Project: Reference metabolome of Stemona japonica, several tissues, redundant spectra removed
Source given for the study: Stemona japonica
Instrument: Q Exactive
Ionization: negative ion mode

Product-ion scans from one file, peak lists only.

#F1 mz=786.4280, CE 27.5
61.988 100

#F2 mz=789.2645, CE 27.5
116.929 100 | 99.926 10 | 85.004 8 |
84.951 6 | 59.014 4 | 497.275 4 |
82.954 3 | 209.118 3 | 117.929 3 |
96.960 2 | 71.014 2 | 73.029 2 |
61.988 1 | 101.024 1

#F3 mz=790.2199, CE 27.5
61.988 100 | 565.171 38 | 193.051 36 |
134.037 25 | 178.027 15 | 149.061 7 |
566.169 4 | 137.025 2 | 371.114 2 |
727.229 2 | 160.017 1 | 175.041 1 |
191.057 1 | 607.185 1

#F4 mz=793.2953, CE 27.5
116.929 100 | 99.926 10 | 116.972 9 |
117.019 6 | 117.929 4 | 75.009 3 |
73.029 3 | 99.009 2 | 59.014 2

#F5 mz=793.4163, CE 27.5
209.118 100 | 311.223 80 | 793.413 58 |
253.094 26 | 227.129 24 | 61.988 23 |
293.212 21 | 739.426 13 | 211.134 10 |
309.206 9 | 235.083 7 | 210.122 7 |
291.198 7 | 547.312 6

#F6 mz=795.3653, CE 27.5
88.988 100 | 60.993 18 | 89.024 15 |
209.118 7 | 87.009 4 | 59.014 2 |
227.129 1 | 71.014 1

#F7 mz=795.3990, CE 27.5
59.014 100 | 141.017 57 | 397.135 9 |
255.233 6 | 675.351 4 | 337.237 3 |
437.129 3 | 71.014 3 | 653.380 2 |
415.147 2 | 419.119 2 | 61.988 2 |
101.025 2 | 89.024 1

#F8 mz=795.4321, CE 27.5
116.929 100 | 99.926 9 | 117.019 2 |
117.929 2

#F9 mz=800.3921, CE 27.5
61.988 100

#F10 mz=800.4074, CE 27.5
61.988 100 | 69.176 1

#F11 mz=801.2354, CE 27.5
146.061 100 | 687.204 35 | 190.051 31 |
525.151 28 | 172.040 13 | 274.072 11 |
144.046 11 | 162.056 8 | 334.093 7 |
232.061 5 | 481.160 4 | 191.056 4 |
496.146 2 | 688.206 2

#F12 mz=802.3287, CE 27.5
173.045 100 | 367.103 33 | 93.035 25 |
134.037 17 | 193.050 14 | 137.024 5 |
111.045 4 | 67.019 4 | 155.035 4 |
71.014 3 | 59.014 3 | 174.049 2 |
418.158 2 | 368.108 2

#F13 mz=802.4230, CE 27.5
61.988 100

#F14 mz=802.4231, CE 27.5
61.988 100

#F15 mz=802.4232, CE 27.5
61.988 100

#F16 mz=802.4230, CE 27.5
61.988 100

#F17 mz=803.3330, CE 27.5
139.040 100 | 301.093 41 | 121.029 7 |
93.035 4 | 59.014 3 | 140.043 2 |
302.096 1

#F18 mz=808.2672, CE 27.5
61.988 100

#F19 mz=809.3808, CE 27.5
59.014 100 | 415.234 8 | 101.024 5 |
71.014 5 | 263.150 4 | 373.223 4 |
85.029 4 | 305.161 3 | 73.029 3 |
113.024 2 | 161.045 2 | 83.014 1 |
89.024 1

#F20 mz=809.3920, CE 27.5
59.014 100 | 103.015 73 | 209.118 2 |
305.085 2 | 467.137 2 | 116.929 2 |
134.895 2 | 75.009 1

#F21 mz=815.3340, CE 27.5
523.291 100 | 481.280 24 | 463.270 12 |
59.014 9 | 524.293 7 | 319.228 3 |
73.029 3 | 101.024 2 | 71.014 2 |
565.303 2 | 464.274 1 | 482.284 1

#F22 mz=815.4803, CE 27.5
209.118 100 | 277.217 74 | 227.129 10 |
253.092 7 | 59.014 6 | 78.959 5 |
255.233 4 | 445.207 4 | 83.050 4 |
797.410 3 | 725.391 3 | 171.103 3 |
163.113 3 | 235.082 3

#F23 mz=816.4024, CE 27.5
61.988 100

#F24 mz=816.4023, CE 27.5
61.988 100

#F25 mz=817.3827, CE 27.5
59.014 100 | 141.017 53 | 61.988 29 |
397.134 13 | 359.221 5 | 277.217 5 |
437.126 5 | 209.119 4 | 697.339 3 |
419.118 3 | 89.025 3 | 71.014 2 |
293.215 2 | 415.149 2

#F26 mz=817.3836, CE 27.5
59.014 100 | 141.017 52 | 397.135 11 |
277.217 6 | 437.127 4 | 359.221 4 |
419.116 3 | 697.344 2 | 415.147 2 |
61.988 2 | 89.024 2 | 96.993 2 |
71.014 1 | 101.025 1

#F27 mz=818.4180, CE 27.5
61.988 100

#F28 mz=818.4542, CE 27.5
61.988 100

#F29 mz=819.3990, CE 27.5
59.014 100 | 141.017 58 | 61.988 11 |
397.135 10 | 279.234 6 | 361.235 4 |
699.354 3 | 437.128 3 | 419.118 3 |
415.145 2 | 71.014 2 | 89.025 2 |
96.993 2 | 101.025 2

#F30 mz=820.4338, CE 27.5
61.988 100

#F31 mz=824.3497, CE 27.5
434.218 100 | 358.202 8 | 302.176 6 |
139.040 5 | 113.025 4 | 435.221 4 |
227.071 4 | 416.207 3 | 402.191 2 |
340.192 2 | 390.228 2 | 127.040 2 |
314.211 2 | 138.032 1

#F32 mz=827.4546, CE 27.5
59.014 100 | 103.015 67 | 82.954 2 |
85.005 1

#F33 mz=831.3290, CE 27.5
173.045 100 | 367.103 40 | 93.035 26 |
134.037 17 | 193.050 15 | 111.045 5 |
67.019 5 | 137.024 5 | 155.035 4 |
71.014 3 | 174.049 2 | 368.106 2 |
117.035 2 | 59.014 2

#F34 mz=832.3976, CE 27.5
61.988 100

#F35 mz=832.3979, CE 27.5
61.988 100

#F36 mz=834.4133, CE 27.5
61.988 100

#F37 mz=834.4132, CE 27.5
61.988 100

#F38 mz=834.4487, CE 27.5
61.988 100 | 59.014 2 | 96.960 1

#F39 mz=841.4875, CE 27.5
116.929 100 | 293.212 47 | 117.929 37 |
118.926 23 | 99.926 19 | 85.004 12 |
841.487 12 | 61.988 11 | 339.144 10 |
152.831 9 | 289.344 9 | 616.134 9 |
451.815 9 | 253.095 9

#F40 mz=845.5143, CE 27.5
61.988 100 | 782.519 5 | 116.929 1

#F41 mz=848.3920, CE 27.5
61.988 100 | 96.960 1

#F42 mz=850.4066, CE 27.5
61.988 100

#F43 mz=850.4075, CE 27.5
61.988 100 | 69.279 1

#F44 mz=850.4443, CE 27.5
61.988 100 | 92.928 2 | 96.960 2 |
71.014 1 | 209.119 1 | 94.925 1

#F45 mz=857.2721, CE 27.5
193.051 100 | 134.037 82 | 367.103 53 |
149.061 7 | 117.035 7 | 191.056 5 |
173.046 4 | 155.035 3 | 111.045 2 |
194.054 2 | 93.035 2 | 89.040 2 |
368.106 2 | 135.040 1

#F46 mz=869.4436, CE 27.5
434.218 100 | 358.203 10 | 302.176 8 |
139.040 6 | 435.222 6 | 113.024 4 |
416.208 4 | 406.223 3 | 390.229 2 |
402.193 2 | 138.032 2 | 340.192 2 |
73.029 2 | 242.155 2

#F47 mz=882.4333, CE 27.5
61.988 100

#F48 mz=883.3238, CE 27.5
173.045 100 | 367.103 38 | 93.035 26 |
134.037 17 | 193.050 15 | 137.024 4 |
111.045 4 | 67.019 4 | 155.035 4 |
71.014 3 | 117.035 1 | 149.061 1 |
109.029 1

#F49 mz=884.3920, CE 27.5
406.224 100 | 293.088 7 | 388.214 7 |
344.223 6 | 97.029 5 | 147.118 4 |
89.024 3 | 407.227 2 | 71.014 2 |
86.061 2 | 73.030 2 | 84.046 2 |
112.040 2 | 115.041 2

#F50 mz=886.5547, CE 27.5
434.218 100 | 358.203 9 | 302.176 8 |
139.040 6 | 113.024 4 | 416.207 3 |
435.222 3 | 340.191 2 | 402.192 2 |
138.032 2 | 390.229 2 | 242.155 2 |
314.212 2 | 127.040 1

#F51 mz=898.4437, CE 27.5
434.218 100 | 358.202 9 | 302.176 8 |
139.040 5 | 416.208 4 | 113.025 4 |
435.221 3 | 390.229 2 | 402.192 2 |
463.218 2 | 340.191 2 | 73.029 2 |
138.032 2 | 242.155 2

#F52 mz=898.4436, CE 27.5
434.218 100 | 358.202 9 | 302.176 8 |
139.040 5 | 435.222 4 | 113.024 3 |
416.208 3 | 340.192 2 | 390.229 2 |
402.193 2 | 463.216 2 | 73.029 2 |
242.155 2 | 314.209 2

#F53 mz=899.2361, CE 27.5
609.146 100 | 300.027 63 | 271.025 26 |
301.035 23 | 255.030 13 | 151.004 6 |
243.029 5 | 191.056 4 | 610.148 4 |
178.999 4 | 101.024 2 | 71.014 2 |
113.024 2 | 272.030 2

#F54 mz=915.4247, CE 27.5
463.088 100 | 300.027 47 | 271.025 35 |
301.035 11 | 243.030 7 | 255.030 5 |
151.004 3 | 254.022 3 | 226.027 3 |
178.999 2 | 464.090 2 | 272.031 2 |
227.035 1 | 191.056 1

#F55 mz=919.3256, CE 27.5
315.135 100 | 241.098 73 | 256.122 41 |
559.193 15 | 239.119 13 | 300.112 10 |
560.201 4 | 228.090 4 | 337.120 3 |
190.051 3 | 73.029 2 | 198.092 2 |
226.074 2 | 323.104 2

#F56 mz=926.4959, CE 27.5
209.118 100 | 441.326 56 | 251.029 56 |
178.898 55 | 574.092 51 | 355.369 51 |
545.039 50 | 152.948 48 | 94.997 48 |
155.898 45 | 407.139 44 | 128.141 42 |
108.966 41

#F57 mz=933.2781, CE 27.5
146.061 100 | 352.103 62 | 190.051 18 |
144.046 3 | 308.114 2 | 466.137 1 |
161.046 1 | 353.107 1

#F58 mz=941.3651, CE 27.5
163.040 100 | 119.050 73 | 325.093 36 |
439.124 11 | 113.025 3 | 71.014 1 |
164.043 1

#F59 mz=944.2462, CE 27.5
146.061 100 | 352.104 62 | 477.104 29 |
190.051 16 | 314.043 15 | 271.025 8 |
243.029 8 | 285.041 5 | 144.046 4 |
315.051 3 | 299.019 2 | 257.045 2 |
308.114 2 | 270.017 2

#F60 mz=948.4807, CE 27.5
209.119 100 | 798.945 53 | 390.805 47 |
143.982 43 | 92.929 43
